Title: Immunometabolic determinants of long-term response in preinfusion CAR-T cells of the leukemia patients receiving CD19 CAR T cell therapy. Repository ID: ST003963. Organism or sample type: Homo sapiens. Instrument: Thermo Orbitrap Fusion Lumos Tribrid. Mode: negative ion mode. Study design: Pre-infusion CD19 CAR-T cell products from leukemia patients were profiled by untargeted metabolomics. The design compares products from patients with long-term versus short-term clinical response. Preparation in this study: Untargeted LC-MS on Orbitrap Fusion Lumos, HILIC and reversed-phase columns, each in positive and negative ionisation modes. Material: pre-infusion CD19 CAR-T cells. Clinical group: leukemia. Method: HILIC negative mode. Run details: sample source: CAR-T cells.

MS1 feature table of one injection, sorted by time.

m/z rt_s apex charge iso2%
141.0169 384 9.0e6 1 1
244.0673 384 3.8e5 1 -
116.9286 385 3.6e5 - -
223.0199 385 3.4e5 1 -
186.0772 386 4.1e6 1 1
268.0801 386 5.3e5 1 -
112.9993 386 4.5e5 - -
208.9343 387 4.4e5 - -
146.9660 387 5.6e5 - -
232.9246 387 5.4e5 - -
88.0040 388 5.1e5 - -
172.9579 388 7.6e5 - -
196.9946 389 3.1e5 - -
181.0718 390 5.9e6 1 1
85.0043 390 7.5e5 - -
119.0171 390 6.1e5 - -
336.9711 391 3.6e5 1 -
128.0354 392 3.3e5 - -
156.9909 393 5.9e7 1 8
352.9447 393 5.0e6 1 20
254.9678 393 2.2e6 1 14
142.9752 393 6.1e5 1 8
132.9465 393 6.0e5 - -
450.9219 393 2.7e6 1 27
548.8991 393 1.1e6 1 35
646.8767 393 6.5e5 1 42
221.0305 396 6.2e5 - -
134.0473 396 1.0e6 - -
119.0170 396 6.0e5 - -
196.9946 398 3.8e5 - -
146.9660 398 3.3e5 - -
89.0244 399 1.1e6 - -
75.0089 401 1.2e6 - -
89.0244 403 1.2e6 - -
124.1220 404 2.1e6 - -
208.9344 404 4.2e5 - -
75.0089 404 1.3e6 - -
112.9993 404 5.1e5 - -
141.0171 405 5.2e6 - -
232.9247 406 6.9e5 - -
146.9660 406 8.6e5 - -
112.9857 408 1.7e6 - -
141.0171 408 5.5e6 - -
287.9942 408 2.4e6 1 2
151.0708 408 1.7e6 - -
121.0446 408 1.2e6 - -
88.0040 408 6.0e5 - -
172.9579 409 1.7e6 - -
75.0087 409 1.4e6 1 -
117.0194 409 1.1e6 1 54
206.1246 409 1.1e6 1 -
154.9475 409 4.2e5 - -
171.0663 409 3.9e5 1 -
124.1219 410 1.2e7 1 1
119.0350 410 6.5e5 - -
128.0354 410 5.4e5 - -
112.9993 410 5.3e5 - -
244.0673 410 4.7e5 1 -
181.0718 410 3.5e6 1 1
217.0482 410 1.6e6 1 31
131.0350 410 1.6e6 1 -
186.0772 411 1.7e6 1 -
155.0018 411 5.2e5 - -
103.0037 411 6.4e5 - -
124.0074 413 3.7e6 1 4
206.0097 413 4.7e5 - -
237.0913 413 3.4e5 - -
221.0306 414 8.0e5 - -
116.9722 414 5.0e5 - -
134.0473 415 8.8e5 - -
221.0039 415 3.5e5 - -
116.9725 416 2.2e6 - -
201.6811 416 6.2e5 - -
141.0290 416 6.0e5 - -
127.0014 417 3.8e6 1 -
178.2917 417 7.1e5 - -
118.9696 418 8.7e5 - -
280.9787 418 8.6e5 - -
444.9853 418 8.5e5 - -
140.7866 418 4.5e5 - -
690.9954 418 3.1e5 - -
141.0170 418 4.0e8 1 1
551.0327 418 5.2e7 1 3
633.0365 418 3.1e7 1 5
715.0402 418 2.0e7 1 7
373.0107 418 1.9e6 - -
201.6865 418 1.7e6 - -
455.0143 418 1.3e6 1 -
362.9820 418 1.0e6 - -
127.9966 418 7.6e5 - -
608.9917 418 3.3e5 - -
70.3393 418 3.2e5 - -
202.0643 419 1.0e7 - -
202.0900 419 8.5e6 - -
202.0878 419 4.3e6 - -
202.0962 419 3.7e6 - -
291.0076 419 2.1e6 1 -
202.0994 419 1.8e6 - -
537.0172 419 9.1e5 - -
89.8136 419 5.6e5 - -
305.0231 419 1.4e8 1 2
387.0262 419 1.3e8 1 2
469.0292 419 7.6e7 1 3
223.0199 419 6.5e7 1 1
797.0437 419 5.9e6 1 5
202.0611 419 5.0e6 - -
201.9986 419 2.3e6 - -
202.4748 419 2.1e6 3 -
202.0515 419 1.5e6 - -
201.6818 419 1.0e6 - -
201.0713 419 1.0e6 - -
201.3519 419 8.5e5 - -
209.0038 419 7.5e5 - -
619.0208 419 7.0e5 - -
526.9882 419 5.5e5 - -
701.0245 419 5.4e5 - -
141.2473 419 4.8e5 - -
756.0437 419 3.5e5 - -
142.0202 420 1.8e7 1 1
202.0931 420 5.0e6 - -
202.0579 420 3.1e6 - -
202.1023 420 1.7e6 - -
202.4731 420 1.1e6 - -
364.9787 420 3.7e5 - -
141.0307 420 4.1e5 - -
178.2944 422 4.7e5 - -
232.9247 423 3.9e5 - -
89.0244 427 5.2e5 - -
85.0043 427 4.9e5 - -
117.0193 427 4.7e5 - -
221.0306 429 1.1e6 - -
121.0444 429 8.4e5 1 -
225.0293 429 3.4e5 - -
194.9889 429 3.3e5 - -
179.0381 430 5.7e5 - -
143.9913 430 4.8e5 - -
117.0193 430 1.4e6 1 95
221.0042 430 4.9e5 - -
124.1219 431 6.6e5 - -
248.9731 431 3.4e5 - -
319.0943 432 3.9e6 1 4
401.0975 432 6.1e5 1 -
483.1006 432 4.7e5 1 5
151.0707 433 1.2e6 - -
85.0043 433 6.5e5 - -
124.1219 433 6.3e5 - -
173.0526 433 4.6e5 - -
85.0043 435 6.9e5 1 23
75.0087 439 6.5e5 - -
85.0043 440 7.1e5 - -
202.0580 440 3.3e5 - -
322.0689 441 9.4e5 1 5
237.0912 441 3.8e7 1 4
112.9856 441 1.6e6 - -
497.1720 441 6.9e5 1 9
119.0170 441 6.3e5 - -
124.1219 441 5.0e5 - -
287.9941 442 7.9e5 - -
117.0193 443 3.7e6 1 1
75.0087 443 9.8e5 - -
133.0142 443 5.0e5 - -
73.0295 443 3.9e5 - -
85.0043 444 7.0e5 - -
146.9659 446 7.7e5 - -
202.0900 460 3.8e5 - -
89.0244 461 6.8e5 - -
73.0295 461 3.5e5 - -
124.1219 465 3.6e5 - -
193.0653 467 3.8e5 1 5
119.0170 467 5.8e5 - -
124.1219 471 3.3e5 - -
155.0017 473 8.6e5 - -
85.0043 473 6.5e5 - -
119.0170 474 6.5e5 - -
119.0350 474 5.9e5 - -
379.0826 475 8.5e5 1 4
483.1330 475 4.6e5 - -
378.0889 476 4.1e5 - -
202.0901 476 3.5e5 - -
124.1219 476 3.6e5 - -
341.1086 477 1.1e7 1 3
117.0194 477 3.3e6 1 -
377.0853 477 3.0e6 - -
401.1298 477 2.2e6 1 3
404.1044 477 1.9e6 1 -
423.1121 477 7.2e5 - -
73.0295 477 3.7e5 - -
94.9806 477 3.6e5 - -
202.0611 478 4.5e5 - -
202.0896 480 3.9e5 - -
245.0430 481 6.2e5 1 -
347.0749 483 5.9e5 1 31
85.0043 485 6.8e5 - -
133.0143 488 5.0e5 - -
196.9947 492 8.4e5 - -
242.0798 492 3.2e5 1 -
145.0618 492 1.0e6 1 -
94.9806 492 3.4e5 - -
85.0043 493 5.7e5 - -
286.9118 493 5.4e5 - -
